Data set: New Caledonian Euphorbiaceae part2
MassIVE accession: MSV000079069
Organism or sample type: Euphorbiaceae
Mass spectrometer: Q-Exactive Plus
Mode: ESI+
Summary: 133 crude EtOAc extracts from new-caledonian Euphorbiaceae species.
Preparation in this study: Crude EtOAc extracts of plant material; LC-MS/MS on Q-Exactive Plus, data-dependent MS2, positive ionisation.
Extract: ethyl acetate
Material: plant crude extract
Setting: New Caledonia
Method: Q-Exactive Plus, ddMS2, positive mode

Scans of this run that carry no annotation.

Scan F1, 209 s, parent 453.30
peaks = [
    (233.1535, 100),
    (119.0857, 69),
    (147.0804, 55),
    (121.1014, 51),
    (187.1480, 49),
    (145.1012, 48),
    (205.1586, 42),
    (133.1012, 38),
    (215.1430, 38),
    (175.1118, 38),
    (159.1167, 36),
    (149.1325, 36),
    (147.1168, 35),
    (107.0858, 34),
    (95.0859, 32),
    (161.0961, 32),
    (185.1326, 27),
    (203.1431, 26)
]

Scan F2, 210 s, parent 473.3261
peaks = [
    (81.0704, 100),
    (95.0860, 98),
    (121.1014, 54),
    (133.1012, 47),
    (64.0373, 46),
    (107.0859, 42),
    (295.2055, 42),
    (185.1326, 40),
    (173.1326, 38),
    (147.1171, 38),
    (157.1012, 38),
    (135.1168, 37),
    (145.1012, 37),
    (119.0859, 37),
    (277.1947, 35),
    (109.1015, 35),
    (131.0858, 35),
    (159.1166, 33)
]

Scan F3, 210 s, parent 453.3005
peaks = [
    (233.1535, 100),
    (119.0857, 84),
    (121.1014, 63),
    (145.1012, 61),
    (187.1481, 61),
    (147.0804, 60),
    (147.1169, 47),
    (133.1012, 47),
    (159.1168, 47),
    (205.1588, 43),
    (149.1324, 43),
    (107.0858, 41),
    (175.1117, 38),
    (215.1427, 36),
    (185.1324, 35),
    (173.1325, 34),
    (161.0961, 33),
    (95.0860, 32)
]

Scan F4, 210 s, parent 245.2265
peaks = [
    (163.1481, 100),
    (149.1325, 96),
    (245.2264, 67),
    (175.1481, 56),
    (189.1637, 49),
    (81.0704, 45),
    (95.0859, 44),
    (97.1016, 44),
    (109.1015, 40),
    (107.0859, 39),
    (135.1169, 37),
    (121.1013, 34),
    (123.1170, 27),
    (161.1325, 26),
    (93.0703, 20),
    (55.0549, 14),
    (133.1012, 14),
    (119.0858, 14)
]

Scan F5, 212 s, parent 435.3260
peaks = [
    (133.1013, 100),
    (95.0859, 99),
    (121.1013, 99),
    (145.1012, 99),
    (107.0858, 96),
    (119.0857, 96),
    (147.1167, 91),
    (159.1169, 90),
    (185.1321, 87),
    (149.1326, 82),
    (187.1480, 80),
    (173.1323, 75),
    (135.1169, 75),
    (81.0704, 68),
    (171.1169, 65),
    (161.1323, 63),
    (199.1480, 61),
    (109.1015, 60)
]

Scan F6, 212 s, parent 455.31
peaks = [
    (121.1013, 100),
    (107.0858, 99),
    (95.0859, 93),
    (119.0856, 86),
    (133.1011, 83),
    (159.1166, 77),
    (147.1166, 73),
    (145.1012, 71),
    (109.1013, 66),
    (63.9855, 65),
    (161.1324, 62),
    (135.1168, 57),
    (173.1321, 55),
    (187.1479, 54),
    (185.1318, 53),
    (175.1486, 53),
    (149.0956, 50),
    (81.0704, 50)
]

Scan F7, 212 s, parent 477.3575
peaks = [
    (201.1272, 100),
    (95.0858, 95),
    (145.1012, 94),
    (133.1012, 85),
    (64.0387, 83),
    (107.0858, 83),
    (187.1480, 80),
    (121.1012, 79),
    (147.1168, 74),
    (173.1323, 69),
    (161.1328, 66),
    (201.1634, 65),
    (185.1328, 63),
    (159.1167, 62),
    (119.0857, 61),
    (109.1014, 56),
    (135.1171, 56),
    (175.1479, 53)
]

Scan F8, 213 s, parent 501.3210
peaks = [
    (159.1167, 100),
    (173.1324, 73),
    (187.1481, 58),
    (133.1011, 54),
    (215.1428, 51),
    (185.1323, 51),
    (64.0333, 47),
    (107.0858, 44),
    (145.1010, 44),
    (147.1169, 42),
    (171.1167, 41),
    (119.0858, 40),
    (157.1011, 40),
    (197.1324, 38),
    (95.0859, 37),
    (189.1271, 37),
    (205.1586, 34),
    (175.1117, 33)
]

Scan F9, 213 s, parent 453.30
peaks = [
    (95.0859, 100),
    (133.1012, 99),
    (135.0805, 96),
    (81.0704, 89),
    (121.1013, 84),
    (145.1012, 79),
    (147.1168, 77),
    (107.0858, 74),
    (119.0857, 72),
    (161.1324, 70),
    (135.1169, 70),
    (159.1167, 70),
    (173.1324, 66),
    (175.1481, 59),
    (187.1480, 58),
    (185.1323, 56),
    (149.1323, 55),
    (109.1014, 53)
]

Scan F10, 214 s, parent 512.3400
peaks = [
    (512.3432, 100),
    (64.5380, 1),
    (64.5417, 1),
    (269.1332, 1)
]

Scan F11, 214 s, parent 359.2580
peaks = [
    (81.0705, 100),
    (95.0861, 56),
    (107.0859, 35),
    (121.1014, 32),
    (131.0857, 31),
    (253.1953, 31),
    (173.1326, 28),
    (133.1013, 26),
    (105.0703, 26),
    (93.0704, 26),
    (159.1171, 25),
    (145.1014, 24),
    (311.2372, 24),
    (157.1012, 23),
    (265.1954, 23),
    (147.1170, 23),
    (171.1169, 23),
    (185.1327, 22)
]

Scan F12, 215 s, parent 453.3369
peaks = [
    (135.0808, 100),
    (81.0706, 91),
    (133.1015, 82),
    (121.1018, 80),
    (95.0862, 76),
    (135.1173, 67),
    (147.1171, 62),
    (159.1172, 62),
    (63.9388, 59),
    (107.0862, 57),
    (145.1015, 55),
    (119.0860, 53),
    (149.0965, 53),
    (109.1018, 51),
    (173.1329, 49),
    (161.1328, 48),
    (149.1330, 45),
    (175.1486, 44)
]
